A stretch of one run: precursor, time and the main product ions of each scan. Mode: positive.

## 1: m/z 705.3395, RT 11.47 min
m/z | rel_int
111.0842 | 3
116.0530 | 7
156.1384 | 7
172.1143 | 12
173.1166 | 5
184.0755 | 5
262.9218 | 4
263.9684 | 3
312.0587 | 4
361.0809 | 7
363.0801 | 3
365.1367 | 5
365.2845 | 4
367.2386 | 100
368.2415 | 20
369.2389 | 5
370.8421 | 3
563.5364 | 16
564.5427 | 14
565.5447 | 6
576.0724 | 4
645.0115 | 5

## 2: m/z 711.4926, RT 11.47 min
m/z | rel_int
116.0519 | 10
146.9771 | 5
156.1395 | 8
172.1150 | 13
173.1199 | 6
173.1433 | 6
174.1109 | 10
221.1382 | 5
323.1810 | 5
330.8791 | 5
365.1399 | 5
367.2376 | 100
368.2421 | 30
369.2384 | 17
370.2324 | 6
496.8345 | 5
535.5229 | 5
621.8330 | 5
644.0021 | 5
681.7981 | 5
688.8680 | 5
696.3315 | 5

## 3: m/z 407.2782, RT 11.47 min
m/z | rel_int
93.0696 | 13
97.9688 | 15
98.9840 | 15
135.0106 | 17
174.9470 | 13
182.0837 | 13
184.0742 | 26
185.0874 | 13
206.1966 | 12
264.2801 | 46
294.1851 | 13
310.3138 | 13
314.9375 | 14
326.1754 | 13
341.9242 | 13
359.2277 | 14
367.2377 | 100
368.2354 | 24
384.7610 | 14
398.3428 | 16
405.3361 | 12
407.2764 | 99

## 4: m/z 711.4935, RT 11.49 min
m/z | rel_int
116.0574 | 12
156.1397 | 12
172.1114 | 11
173.1223 | 8
202.9855 | 11
220.9369 | 9
327.1428 | 8
367.2385 | 100
368.2388 | 35
369.2371 | 12
371.2345 | 11
403.0222 | 9
413.2678 | 9
478.9439 | 9
528.4675 | 10
532.8917 | 8
542.7963 | 9
566.5302 | 11
612.9467 | 10
644.0272 | 10
709.1630 | 10
711.4957 | 16

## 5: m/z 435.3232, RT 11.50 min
m/z | rel_int
184.0761 | 19
203.9962 | 12
228.9600 | 14
234.1292 | 16
277.0471 | 17
309.2594 | 15
310.1595 | 18
311.8723 | 21
321.2126 | 15
357.2538 | 14
362.4485 | 23
369.2126 | 18
387.1694 | 13
394.3845 | 18
397.9496 | 13
401.0243 | 17
410.9004 | 12
432.3609 | 14
433.1724 | 16
433.2594 | 17
433.3298 | 19
435.3200 | 100

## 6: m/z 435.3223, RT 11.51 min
m/z | rel_int
121.1023 | 10
218.1210 | 8
234.9034 | 9
235.0621 | 9
280.1198 | 12
288.9247 | 9
297.1897 | 9
301.2070 | 9
305.8635 | 10
319.1899 | 8
357.8372 | 11
361.3015 | 13
367.2345 | 12
387.9452 | 8
390.2574 | 9
397.3385 | 9
417.3277 | 8
421.3378 | 9
422.3270 | 8
432.2742 | 9
432.3652 | 8
435.3174 | 100

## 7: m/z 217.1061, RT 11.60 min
m/z | rel_int
112.9885 | 6
171.0989 | 6
174.9865 | 9
198.1884 | 11
214.9837 | 5
217.1035 | 100

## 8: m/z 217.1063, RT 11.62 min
m/z | rel_int
119.0893 | 10
124.9608 | 9
131.0078 | 9
148.1158 | 9
150.0988 | 9
153.0734 | 8
156.8863 | 7
174.9918 | 4
193.0032 | 4
207.1092 | 5
213.9352 | 12
217.1049 | 100

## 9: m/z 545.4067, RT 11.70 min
m/z | rel_int
135.0059 | 9
162.9486 | 11
206.9144 | 8
216.9878 | 11
270.9821 | 8
274.2615 | 10
277.0967 | 12
290.2758 | 13
304.9104 | 10
328.9089 | 9
355.2591 | 9
379.2839 | 18
381.3604 | 9
384.7803 | 9
460.8727 | 9
474.8887 | 16
476.7120 | 10
476.9249 | 10
536.7299 | 15
542.5689 | 12
543.3387 | 12
545.4017 | 100

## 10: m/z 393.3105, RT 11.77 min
m/z | rel_int
106.0005 | 10
153.0266 | 8
184.0735 | 10
192.9590 | 9
216.9792 | 8
226.2180 | 34
226.2638 | 9
242.1602 | 9
254.2589 | 13
273.9520 | 9
282.2830 | 14
292.2426 | 8
299.0728 | 9
338.9939 | 10
349.0003 | 9
349.1230 | 9
350.3065 | 10
351.0072 | 10
351.7831 | 8
361.2297 | 11
391.2922 | 9
393.3071 | 100

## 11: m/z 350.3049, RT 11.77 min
m/z | rel_int
164.8673 | 18
184.0762 | 30
186.1367 | 33
189.1327 | 28
192.9147 | 33
259.1662 | 30
307.2050 | 20
307.2481 | 47
309.2184 | 73
309.2735 | 26
313.2904 | 34
315.6655 | 33
327.2263 | 55
328.1696 | 32
331.1217 | 19
348.2386 | 25
350.3049 | 100

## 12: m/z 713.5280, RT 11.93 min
m/z | rel_int
172.1160 | 17
205.0351 | 8
309.8445 | 8
339.2221 | 16
352.2648 | 9
369.2230 | 11
369.3963 | 9
376.7073 | 9
381.2290 | 29
395.2430 | 10
396.2333 | 15
399.1956 | 20
399.2398 | 100
400.2437 | 21
401.2556 | 8
415.3091 | 8
416.2957 | 8
417.2539 | 28
418.2531 | 13
530.8907 | 8
622.4983 | 8
698.4811 | 8

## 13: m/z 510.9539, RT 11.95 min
m/z | rel_int
266.2831 | 6
310.3106 | 13
311.3148 | 8
328.3213 | 11
336.2596 | 11
346.2693 | 5
347.2947 | 35
347.7945 | 27
354.2657 | 11
354.7043 | 5
356.2984 | 26
356.8039 | 15
365.3073 | 8
366.2686 | 39
367.2652 | 10
367.8064 | 6
370.2589 | 7
372.2892 | 11
384.2764 | 22
386.2827 | 5
494.1527 | 5
510.9499 | 100

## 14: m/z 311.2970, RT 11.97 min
m/z | rel_int
109.1025 | 22
127.1147 | 23
165.0207 | 23
166.0552 | 26
199.1450 | 17
204.0901 | 25
210.0813 | 26
237.1109 | 22
269.0954 | 23
309.1405 | 19
309.2083 | 24
309.7042 | 19
311.2988 | 100

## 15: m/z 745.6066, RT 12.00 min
m/z | rel_int
184.0723 | 4
240.2808 | 3
327.2113 | 3
350.3026 | 100
351.3066 | 24
352.3020 | 4
374.2738 | 2
384.2770 | 2
409.2562 | 3
411.2192 | 3
414.2733 | 3
416.3199 | 3
417.2806 | 6
418.2866 | 17
419.2938 | 9
421.2336 | 3
421.3296 | 2
496.3864 | 2
583.9519 | 2
584.4811 | 3
621.4657 | 2
712.5737 | 3

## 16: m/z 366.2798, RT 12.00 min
m/z | rel_int
127.1460 | 7
135.1170 | 16
137.1371 | 9
147.1151 | 11
149.1274 | 7
161.1346 | 11
175.1485 | 9
187.1399 | 7
243.2089 | 7
257.2282 | 7
322.2336 | 8
336.2568 | 26
347.2934 | 100
347.3507 | 7
347.4293 | 7
347.7960 | 20
348.2940 | 9
349.2828 | 8
354.2679 | 20
356.2998 | 19
356.7968 | 13
364.2847 | 7

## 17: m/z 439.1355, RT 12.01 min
m/z | rel_int
111.0547 | 44
114.0932 | 45
138.1293 | 57
174.9469 | 48
175.1154 | 41
183.1862 | 57
201.2059 | 40
201.8840 | 45
202.1951 | 45
224.9693 | 40
234.1413 | 40
239.0945 | 56
243.9347 | 41
283.2630 | 100
324.3231 | 67
351.2791 | 50
377.1707 | 46
384.2768 | 45
395.7094 | 63
398.7597 | 55
420.8188 | 50
437.3821 | 40

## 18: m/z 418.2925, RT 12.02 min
m/z | rel_int
118.9198 | 6
121.0956 | 6
174.1397 | 8
184.0814 | 9
194.1549 | 12
223.0778 | 9
250.2192 | 8
265.2836 | 9
323.2058 | 7
335.1899 | 7
339.1951 | 8
350.3016 | 100
350.3956 | 11
351.3066 | 33
352.2346 | 8
354.2432 | 9
358.2566 | 6
369.8130 | 12
370.7475 | 8
378.7609 | 10
388.3056 | 7
416.3286 | 6

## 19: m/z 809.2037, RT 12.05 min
m/z | rel_int
116.0536 | 20
117.0561 | 9
140.1424 | 17
146.9814 | 7
172.1154 | 80
173.1186 | 30
184.0749 | 29
350.3054 | 7
432.9955 | 31
434.0052 | 10
434.9918 | 72
435.9917 | 36
436.9893 | 45
437.9927 | 8
439.1322 | 100
440.1355 | 35
441.1297 | 61
442.1320 | 17
471.1067 | 9
473.1046 | 24
474.1039 | 9
475.0971 | 7

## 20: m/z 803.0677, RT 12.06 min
m/z | rel_int
116.0529 | 28
117.0537 | 3
172.1153 | 72
173.1178 | 6
184.0768 | 13
228.9359 | 2
286.0365 | 2
395.0567 | 2
432.9957 | 100
433.9965 | 18
434.9921 | 64
435.9930 | 12
436.9857 | 6
441.1366 | 2
471.1056 | 20
472.1086 | 8
473.1035 | 12
474.1068 | 4
475.0992 | 2
637.0900 | 2
639.0794 | 2
803.0671 | 3

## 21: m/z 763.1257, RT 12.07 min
m/z | rel_int
116.0531 | 12
117.0555 | 3
172.1145 | 34
173.1184 | 7
175.1169 | 2
184.0733 | 4
188.9668 | 2
204.0888 | 9
393.0563 | 100
394.0587 | 14
395.0509 | 19
396.0561 | 5
397.0486 | 3
760.5775 | 4
761.5846 | 2

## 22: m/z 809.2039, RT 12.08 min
m/z | rel_int
116.0535 | 19
140.1489 | 5
146.9814 | 10
172.1153 | 48
173.1174 | 7
174.1109 | 10
184.0721 | 34
234.0318 | 5
285.0222 | 5
432.9930 | 17
433.9993 | 8
434.9941 | 18
435.9944 | 10
436.9855 | 7
439.1311 | 100
440.1343 | 23
441.1306 | 31
442.1305 | 7
471.1022 | 10
473.0977 | 5
475.0972 | 4
795.6790 | 5

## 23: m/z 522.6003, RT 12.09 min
m/z | rel_int
150.1255 | 7
172.1156 | 7
184.0734 | 7
193.0556 | 7
242.2345 | 11
270.3187 | 8
281.1599 | 7
288.2755 | 9
337.8844 | 9
375.6727 | 9
391.0834 | 9
397.1877 | 8
417.2056 | 6
424.8623 | 7
435.2376 | 8
455.2633 | 7
480.3386 | 9
506.3459 | 10
515.6041 | 7
520.3665 | 10
520.4836 | 7
522.5945 | 100

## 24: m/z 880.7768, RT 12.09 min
m/z | rel_int
168.0718 | 9
340.2995 | 11
350.2663 | 48
350.3029 | 90
351.3004 | 21
406.9765 | 14
419.2528 | 9
471.1060 | 9
551.1650 | 9
553.2579 | 83
553.4554 | 100
554.2577 | 71
554.4651 | 39
555.2519 | 13
555.4753 | 15
555.9363 | 9
565.3276 | 12
622.9550 | 10
686.8583 | 9
740.9642 | 9
814.8461 | 9
833.1496 | 9

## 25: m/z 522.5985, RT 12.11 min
m/z | rel_int
184.0734 | 11
207.1349 | 8
248.9522 | 9
249.8668 | 9
251.0542 | 12
254.1667 | 9
270.3143 | 10
271.3197 | 9
286.8344 | 11
309.1753 | 10
357.9010 | 8
387.9137 | 9
399.2964 | 10
426.2046 | 10
478.1993 | 9
479.1964 | 9
479.3358 | 16
488.3360 | 9
504.5068 | 10
506.3278 | 12
520.4869 | 10
522.5955 | 100

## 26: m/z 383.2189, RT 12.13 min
m/z | rel_int
113.0561 | 2
116.0529 | 20
117.0561 | 8
118.0512 | 3
150.0450 | 3
156.1395 | 3
167.9944 | 3
172.1155 | 92
173.1159 | 9
174.1112 | 3
179.0987 | 3
190.9295 | 3
198.1544 | 3
200.9943 | 3
299.0967 | 3
321.9513 | 2
322.2728 | 3
324.0258 | 3
329.3567 | 3
336.3277 | 3
341.2141 | 3
383.2153 | 100

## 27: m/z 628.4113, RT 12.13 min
m/z | rel_int
169.1364 | 13
172.1296 | 18
190.1246 | 14
197.0245 | 17
311.3101 | 13
341.2472 | 15
350.3056 | 14
454.9872 | 12
473.1123 | 13
477.8468 | 14
495.8632 | 13
497.1714 | 12
541.3273 | 12
545.3772 | 13
573.7912 | 14
583.8604 | 11
589.3939 | 11
591.4395 | 13
596.8434 | 11
610.3577 | 13
626.5645 | 11
628.4081 | 100

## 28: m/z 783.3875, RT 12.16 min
m/z | rel_int
100.0740 | 6
137.0602 | 7
141.1561 | 9
156.1393 | 28
157.1439 | 6
172.1167 | 7
184.0745 | 100
236.0701 | 7
341.8617 | 6
384.2069 | 7
420.3150 | 10
423.1536 | 27
425.1534 | 11
427.8458 | 7
439.1316 | 6
443.1706 | 6
455.1913 | 7
629.2410 | 10
644.0023 | 9
649.3669 | 7
749.5601 | 7
783.3799 | 34

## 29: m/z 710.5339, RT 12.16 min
m/z | rel_int
116.0538 | 15
155.1437 | 5
156.1393 | 6
172.1149 | 62
173.0752 | 5
173.1181 | 8
174.1083 | 5
205.2261 | 6
268.9550 | 5
308.8572 | 5
383.2167 | 100
384.2174 | 34
385.2049 | 9
386.2204 | 5
413.2842 | 6
425.1825 | 6
445.9358 | 7
491.8478 | 7
516.9699 | 5
563.4178 | 6
644.0326 | 6
707.5359 | 6

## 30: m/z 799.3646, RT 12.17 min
m/z | rel_int
116.0521 | 17
140.1440 | 5
172.1156 | 29
184.0745 | 27
185.0820 | 4
207.9722 | 4
285.0276 | 5
287.0228 | 5
301.0067 | 4
317.9219 | 4
372.9045 | 4
382.0601 | 4
383.2187 | 4
385.0656 | 4
438.0823 | 4
439.1324 | 100
440.1338 | 11
441.1293 | 34
442.1298 | 6
443.1263 | 5
490.2910 | 4
765.6041 | 5

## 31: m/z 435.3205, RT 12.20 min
m/z | rel_int
113.9679 | 14
116.0553 | 16
119.0871 | 13
123.0417 | 13
157.0950 | 23
158.1026 | 12
172.1235 | 14
247.0844 | 12
265.2568 | 9
284.2619 | 10
319.2087 | 11
335.2703 | 10
337.2337 | 8
349.2198 | 15
351.3055 | 14
374.2739 | 8
394.0488 | 11
398.9786 | 11
404.1912 | 10
433.2513 | 10
433.3005 | 13
435.3154 | 100

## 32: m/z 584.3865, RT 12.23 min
m/z | rel_int
134.9999 | 9
282.2768 | 55
283.2820 | 31
283.3167 | 11
284.2708 | 10
300.2904 | 37
308.2941 | 9
314.9973 | 11
380.0323 | 15
392.7656 | 13
480.9492 | 10
493.9948 | 10
541.3273 | 14
558.0086 | 20
564.5360 | 100
565.5320 | 19
565.5972 | 11
566.5334 | 14
567.5445 | 20
581.2712 | 11
582.4776 | 13
582.5492 | 17

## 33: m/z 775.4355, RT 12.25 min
m/z | rel_int
140.0681 | 3
172.1120 | 3
184.0722 | 24
244.0777 | 3
294.2906 | 3
331.9187 | 3
335.2445 | 5
399.2099 | 100
400.2137 | 32
401.2093 | 8
402.2332 | 4
402.3245 | 4
419.3504 | 4
446.2717 | 3
588.2348 | 4
659.2862 | 3
744.8646 | 4
756.2433 | 3
772.2963 | 3
772.5531 | 3
772.6010 | 3
773.6483 | 4

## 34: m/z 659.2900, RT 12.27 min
m/z | rel_int
135.0060 | 4
135.0499 | 6
156.1343 | 5
157.1206 | 6
184.0680 | 5
242.8481 | 4
269.1899 | 5
272.2549 | 4
287.1008 | 5
297.0284 | 4
350.3027 | 5
390.2849 | 5
406.2702 | 5
430.9138 | 4
446.9238 | 5
493.3671 | 5
557.1570 | 5
576.1678 | 5
616.1809 | 6
644.6234 | 4
647.3397 | 5
659.2848 | 100

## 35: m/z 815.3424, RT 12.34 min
m/z | rel_int
116.0532 | 10
117.0565 | 6
140.1447 | 10
172.1150 | 50
173.1241 | 5
174.1109 | 6
184.0739 | 74
185.0798 | 4
200.9578 | 5
234.0381 | 7
285.0263 | 5
287.0223 | 8
382.0597 | 6
439.1330 | 100
440.1350 | 39
441.1288 | 79
442.1343 | 15
471.0984 | 7
473.1214 | 6
811.6660 | 8
812.6652 | 7
813.6732 | 13

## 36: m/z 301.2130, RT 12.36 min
m/z | rel_int
96.0928 | 7
108.0905 | 7
111.0779 | 6
124.1191 | 7
125.0922 | 5
146.1243 | 6
152.1539 | 6
180.1765 | 6
222.1842 | 5
229.2192 | 6
239.2363 | 7
240.2347 | 6
242.1014 | 6
255.1642 | 5
257.2511 | 16
258.2481 | 20
258.9388 | 5
259.2539 | 10
276.2545 | 10
279.2179 | 5
282.2791 | 6
301.2108 | 100

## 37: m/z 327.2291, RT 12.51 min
m/z | rel_int
140.1128 | 10
153.1644 | 5
158.9619 | 7
172.1495 | 8
181.1581 | 8
243.8850 | 11
265.2501 | 7
284.2955 | 26
285.2793 | 8
286.3092 | 17
287.3199 | 9
293.2809 | 9
310.3101 | 8
311.2916 | 16
325.1552 | 8
325.2126 | 9
325.3346 | 7
327.2249 | 100

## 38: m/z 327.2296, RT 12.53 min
m/z | rel_int
151.1467 | 12
164.1502 | 12
164.9875 | 8
174.1320 | 9
202.8695 | 11
213.0369 | 15
232.0967 | 9
232.1300 | 15
267.2500 | 8
282.2758 | 8
284.2604 | 12
284.2957 | 10
285.2696 | 12
286.3046 | 28
287.2360 | 10
287.3035 | 12
288.1913 | 8
305.1089 | 8
310.3175 | 11
311.3021 | 9
312.3015 | 10
327.2278 | 100

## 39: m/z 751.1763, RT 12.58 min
m/z | rel_int
116.0511 | 38
125.1301 | 23
128.1558 | 21
172.1113 | 21
173.0806 | 21
184.0761 | 84
311.0056 | 100
329.0218 | 21
372.8972 | 20
377.0771 | 24
400.1924 | 20
401.1977 | 20
444.1390 | 21
547.0791 | 29
609.6018 | 20
611.5236 | 28
630.8838 | 22
687.2097 | 27
747.6024 | 31
748.5903 | 26
749.5268 | 58
751.1722 | 82

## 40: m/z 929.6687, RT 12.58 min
m/z | rel_int
116.0555 | 13
135.0015 | 7
172.1153 | 71
173.1171 | 8
174.1161 | 9
301.0071 | 8
306.8915 | 7
399.1952 | 100
400.1990 | 19
401.1877 | 34
422.4666 | 8
439.1165 | 9
456.8365 | 8
553.2524 | 10
553.3921 | 7
553.4628 | 17
554.4669 | 8
556.4816 | 7
673.4943 | 8
792.9373 | 7
851.8494 | 7
927.5460 | 7

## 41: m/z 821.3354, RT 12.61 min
m/z | rel_int
116.0526 | 10
117.0573 | 4
118.0500 | 4
140.1486 | 4
172.1147 | 36
173.1161 | 9
174.1116 | 8
184.0715 | 6
287.0244 | 4
382.0608 | 3
384.0597 | 6
386.0518 | 5
439.1321 | 22
440.1337 | 14
441.1313 | 100
442.1329 | 44
443.1270 | 26
444.1274 | 7
445.1365 | 3
473.1036 | 4
818.6640 | 4
819.6740 | 3

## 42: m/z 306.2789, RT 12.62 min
m/z | rel_int
101.8778 | 3
123.1168 | 8
138.0616 | 5
150.1329 | 6
154.9133 | 4
157.0484 | 4
176.0412 | 5
204.0902 | 5
218.0770 | 4
234.0350 | 4
261.1661 | 5
266.2562 | 4
290.1405 | 5
295.0289 | 6
306.2770 | 100

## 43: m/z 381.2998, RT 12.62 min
m/z | rel_int
127.1102 | 9
129.0585 | 4
131.1560 | 7
133.0981 | 7
172.1105 | 7
173.0779 | 8
184.0721 | 10
199.0383 | 6
233.1164 | 8
247.9987 | 6
264.2660 | 6
264.2919 | 8
265.2730 | 6
292.2903 | 5
306.2675 | 7
339.8959 | 5
360.2508 | 5
361.2903 | 6
372.7816 | 7
378.3276 | 7
379.2029 | 5
381.2960 | 100

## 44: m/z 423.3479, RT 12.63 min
m/z | rel_int
104.1116 | 12
116.0531 | 11
116.0681 | 11
135.0824 | 9
153.0906 | 14
158.9646 | 12
165.1665 | 13
173.1328 | 13
184.0796 | 13
185.0766 | 13
199.1478 | 10
209.0845 | 9
213.1702 | 9
251.2279 | 10
265.2861 | 9
269.2293 | 12
315.2308 | 10
375.2641 | 11
381.2597 | 12
421.2930 | 11
421.3420 | 10
423.3466 | 100

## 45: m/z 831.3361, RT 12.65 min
m/z | rel_int
116.0526 | 12
124.9987 | 4
140.1463 | 5
172.1143 | 40
173.1190 | 5
174.1102 | 4
184.0743 | 57
185.0746 | 5
255.2322 | 4
285.0253 | 5
417.1749 | 5
433.1732 | 3
434.1536 | 4
439.1331 | 100
440.1359 | 25
440.4529 | 7
441.1319 | 48
442.1360 | 8
443.1258 | 7
827.6960 | 3
828.6908 | 4
829.7070 | 6

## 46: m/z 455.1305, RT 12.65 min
m/z | rel_int
116.0550 | 11
117.0522 | 9
128.1444 | 9
156.1383 | 12
158.9646 | 8
172.1128 | 11
249.2508 | 9
266.1912 | 7
396.1568 | 11
415.1881 | 100
416.1896 | 17
417.1863 | 18
418.2024 | 8
419.1430 | 7
422.7648 | 8
436.2972 | 9
452.3510 | 8
452.5125 | 15
453.3409 | 9
453.4182 | 8
453.5095 | 15
455.1248 | 31

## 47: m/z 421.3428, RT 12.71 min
m/z | rel_int
116.0521 | 10
135.0755 | 3
140.1443 | 3
172.1155 | 15
184.0780 | 4
202.9999 | 3
216.9177 | 3
234.0354 | 4
236.0427 | 3
254.2487 | 18
255.2495 | 4
257.2092 | 3
273.1392 | 3
282.2747 | 3
299.9920 | 3
302.0159 | 3
310.3095 | 8
318.0080 | 9
382.0769 | 13
400.0877 | 10
401.1010 | 3
421.3393 | 100

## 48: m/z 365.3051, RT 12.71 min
m/z | rel_int
91.0513 | 5
115.0520 | 4
133.1005 | 4
158.9613 | 4
159.1193 | 4
161.1349 | 7
174.1347 | 4
185.1227 | 5
199.1451 | 5
202.0596 | 6
226.9410 | 4
228.1478 | 4
229.0837 | 4
241.1981 | 4
247.2410 | 4
285.2662 | 5
301.2797 | 5
337.2923 | 7
347.3183 | 4
362.1951 | 4
363.2715 | 4
365.3010 | 100

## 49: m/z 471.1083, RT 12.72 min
m/z | rel_int
116.0514 | 41
117.0578 | 9
128.1400 | 9
135.0014 | 7
157.1607 | 8
172.1152 | 30
173.1277 | 13
174.0874 | 8
184.8845 | 7
196.1123 | 7
200.9514 | 7
202.1869 | 10
310.3105 | 7
311.2911 | 8
413.8227 | 9
422.3559 | 9
427.3193 | 9
449.8108 | 7
468.2770 | 7
468.4650 | 20
469.4610 | 12
471.1020 | 100

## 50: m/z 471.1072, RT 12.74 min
m/z | rel_int
116.0546 | 34
153.1227 | 8
158.1745 | 14
172.1145 | 20
184.0709 | 9
200.9527 | 8
208.0756 | 10
245.1363 | 9
265.9738 | 8
268.2115 | 9
284.0172 | 9
312.2982 | 9
313.3011 | 7
382.3292 | 9
390.2262 | 9
392.3087 | 10
430.8522 | 10
467.4577 | 8
468.3657 | 8
468.4628 | 27
469.3427 | 8
471.1042 | 100

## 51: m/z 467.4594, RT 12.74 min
m/z | rel_int
116.0537 | 10
138.1271 | 7
142.1486 | 7
157.1718 | 7
163.1572 | 7
183.1838 | 23
184.1843 | 8
185.1958 | 7
201.1942 | 17
213.1588 | 7
224.2418 | 6
299.2588 | 9
310.3175 | 8
311.2946 | 47
312.2951 | 8
313.2975 | 8
435.3086 | 8
449.3044 | 6
463.9074 | 7
465.3329 | 18
465.4288 | 10
467.4576 | 100

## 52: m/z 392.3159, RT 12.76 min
m/z | rel_int
121.1001 | 11
131.0876 | 10
150.0281 | 9
154.0994 | 13
184.0789 | 22
186.0200 | 8
219.2158 | 7
226.9529 | 11
236.9240 | 8
264.2595 | 8
300.2201 | 12
307.9974 | 10
310.3104 | 9
328.1769 | 7
331.1942 | 8
332.8188 | 9
371.7636 | 8
372.2669 | 7
384.3279 | 11
385.3157 | 11
390.2973 | 9
392.3140 | 100

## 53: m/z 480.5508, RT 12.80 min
m/z | rel_int
116.0511 | 14
140.9577 | 9
167.9955 | 16
172.1105 | 8
211.1704 | 9
226.9561 | 9
228.2351 | 10
241.9994 | 8
242.2843 | 10
257.3019 | 10
362.1460 | 8
371.8181 | 9
384.2932 | 10
438.8829 | 8
439.1340 | 23
439.3083 | 12
440.1361 | 21
441.1314 | 9
464.5208 | 9
465.7184 | 8
478.4389 | 39
480.5482 | 100

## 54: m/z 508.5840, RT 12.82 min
m/z | rel_int
133.9882 | 12
144.0770 | 11
172.1105 | 9
206.0966 | 9
214.1653 | 12
256.3003 | 10
259.7977 | 13
264.2692 | 10
285.1754 | 12
302.9351 | 9
309.1861 | 10
372.2707 | 15
393.2118 | 10
421.3992 | 14
437.8950 | 10
467.2123 | 11
467.3335 | 11
467.3944 | 13
469.3455 | 13
506.4533 | 10
506.4654 | 9
508.5806 | 100

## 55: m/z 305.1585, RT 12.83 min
m/z | rel_int
167.9970 | 12
180.0429 | 5
220.0800 | 10
251.1553 | 9
285.0375 | 7
287.0200 | 4
290.1743 | 9
303.1547 | 12
303.1790 | 11
305.1571 | 100

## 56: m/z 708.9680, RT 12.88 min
m/z | rel_int
158.9621 | 23
184.0792 | 31
217.0965 | 16
227.9555 | 25
335.8611 | 14
353.3016 | 20
356.3552 | 46
357.3481 | 19
378.3267 | 16
379.3404 | 18
564.5357 | 25
612.4349 | 15
632.5540 | 15
644.0224 | 22
650.4376 | 14
705.5679 | 41
706.4221 | 16
706.4612 | 15
706.5726 | 19
706.6418 | 22
707.2504 | 15
708.9703 | 100

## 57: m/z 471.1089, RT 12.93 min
m/z | rel_int
116.0531 | 24
128.1467 | 6
129.1490 | 9
129.9894 | 5
172.1159 | 44
200.9518 | 11
208.0785 | 5
227.0769 | 13
265.9633 | 8
269.0400 | 5
275.1657 | 6
282.2858 | 6
286.0316 | 9
306.1596 | 5
431.1657 | 65
432.1693 | 9
433.1596 | 8
453.3221 | 6
468.4566 | 7
469.2706 | 6
469.4551 | 12
471.1035 | 100

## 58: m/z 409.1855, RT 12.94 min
m/z | rel_int
116.0528 | 19
130.0701 | 2
172.1160 | 100
173.1183 | 10
174.1122 | 4
204.0876 | 19
205.0927 | 3
206.0828 | 2

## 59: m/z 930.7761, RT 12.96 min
m/z | rel_int
164.9901 | 2
172.1167 | 7
173.1172 | 5
174.1137 | 2
274.9941 | 2
385.1010 | 2
409.1902 | 3
410.1790 | 2
431.1655 | 5
432.9409 | 2
506.2120 | 2
518.0871 | 3
522.5965 | 100
523.6015 | 45
524.6019 | 12
525.3251 | 2
525.6066 | 3
597.6028 | 3
725.5644 | 3
748.4983 | 2
752.8714 | 2
928.5435 | 2

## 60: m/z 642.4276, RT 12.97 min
m/z | rel_int
82.0776 | 4
146.0738 | 4
151.1369 | 6
226.9593 | 5
229.0746 | 4
245.9097 | 4
252.2631 | 4
253.2730 | 5
264.2687 | 12
310.3063 | 6
401.1283 | 4
418.2391 | 4
508.9380 | 5
536.8181 | 4
581.4617 | 4
605.5543 | 5
621.6058 | 11
622.6833 | 4
622.9207 | 6
640.4419 | 4
640.5622 | 5
642.4251 | 100

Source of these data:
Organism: Streptococcus mutans
Mass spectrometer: maXis
Preparation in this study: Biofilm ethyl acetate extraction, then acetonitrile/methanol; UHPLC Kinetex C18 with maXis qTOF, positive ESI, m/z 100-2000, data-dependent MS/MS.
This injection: material: biofilm extract
Study: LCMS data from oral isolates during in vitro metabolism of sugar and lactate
